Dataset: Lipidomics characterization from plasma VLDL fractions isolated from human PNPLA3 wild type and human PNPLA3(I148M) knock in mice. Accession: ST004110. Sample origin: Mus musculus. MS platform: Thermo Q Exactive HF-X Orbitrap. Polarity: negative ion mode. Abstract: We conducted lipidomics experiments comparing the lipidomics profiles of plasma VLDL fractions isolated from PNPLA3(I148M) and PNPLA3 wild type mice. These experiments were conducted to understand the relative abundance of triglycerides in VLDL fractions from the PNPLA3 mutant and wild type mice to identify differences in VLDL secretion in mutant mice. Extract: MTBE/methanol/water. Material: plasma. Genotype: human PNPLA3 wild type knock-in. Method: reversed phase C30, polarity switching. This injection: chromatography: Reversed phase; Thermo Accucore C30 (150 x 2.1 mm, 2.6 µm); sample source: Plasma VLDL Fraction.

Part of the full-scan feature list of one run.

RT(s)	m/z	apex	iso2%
947	218.0780	8.9e4	-
947	456.8975	7.5e4	-
947	640.8102	7.3e4	-
947	731.6225	7.1e4	-
947	602.8538	6.6e4	-
948	726.5455	1.8e5	-
948	300.0816	1.2e5	-
948	457.1672	9.7e4	-
948	288.9363	9.6e4	-
948	357.1527	7.8e4	-
948	209.1541	6.2e4	-
948	301.5273	6.0e4	-
948	294.9537	9.7e4	-
948	230.0974	7.5e4	-
948	314.1089	6.8e4	-
949	560.8765	1.2e5	-
949	238.0077	9.1e4	-
949	590.8978	8.8e4	-
949	616.8716	8.2e4	-
949	313.0464	7.9e4	-
949	232.9319	7.9e4	-
949	772.9590	6.8e4	-
950	358.8993	6.9e4	-
950	644.8047	6.1e4	-
951	248.8291	1.3e5	-
951	816.6140	1.1e5	-
951	685.5902	1.1e5	-
951	778.5773	8.6e4	-
952	804.6336	2.1e5	-
952	331.1126	8.4e4	-
952	968.5834	8.1e4	-
952	550.9450	8.0e4	-
952	471.9432	6.0e4	-
953	900.5968	2.0e5	-
953	329.1585	7.5e4	-
954	248.9407	2.9e5	-
954	362.9416	8.2e4	-
954	358.0865	7.8e4	-
954	427.1562	7.7e4	-
954	522.9112	6.0e4	-
955	923.6490	1.8e5	-
955	396.8915	7.6e4	-
955	306.9193	7.4e4	-
955	550.8804	1.3e5	-
955	540.8578	1.1e5	-
955	540.9240	6.6e4	-
956	248.9493	2.4e5	-
956	212.9106	2.2e5	-
956	554.8741	1.2e5	-
956	770.9616	1.1e5	-
956	534.9315	7.5e4	-
956	576.8827	6.1e4	-
957	219.0984	8.5e4	-
957	499.4362	7.0e4	-
957	227.0279	6.2e4	-
958	924.6528	8.2e4	-
958	399.9600	7.5e4	-
958	230.0975	6.8e4	-
959	285.9092	9.3e4	-
959	288.9365	7.9e4	-
959	228.9054	7.9e4	-
959	690.9558	7.9e4	-
959	279.0098	6.2e4	-
960	304.9144	1.1e5	-
960	264.9342	6.9e4	-
960	212.9649	6.9e4	-
961	356.9011	2.5e5	-
961	582.9090	9.5e4	-
961	248.9322	8.5e4	-
962	560.8760	1.9e5	-
962	358.8994	8.3e4	-
963	498.7848	9.5e4	-
963	357.1526	8.1e4	-
963	247.9835	6.9e4	-
963	602.8536	6.7e4	-
963	858.6240	2.8e5	-
963	266.9102	6.4e4	-
963	337.9061	6.3e4	-
964	233.9308	1.9e5	-
964	249.1155	9.8e4	-
965	800.6259	8.7e4	-
965	386.1300	7.6e4	-
965	762.6030	7.3e4	-
966	882.6241	1.5e5	-
966	840.9457	7.9e4	-
966	230.0412	7.5e4	-
966	216.1178	7.4e4	-
967	744.5561	9.6e4	-
967	500.9065	8.4e4	-
967	457.1671	8.3e4	-
967	472.9361	8.2e4	-
969	1029.8727	6.5e4	-
970	852.6576	8.6e4	-
970	560.8761	1.4e5	-
971	677.5448	1.1e5	-
971	249.1160	8.4e4	-
971	278.1109	7.5e4	-
971	230.0977	7.2e4	-
971	288.9365	6.1e4	-
971	634.8817	6.0e4	-
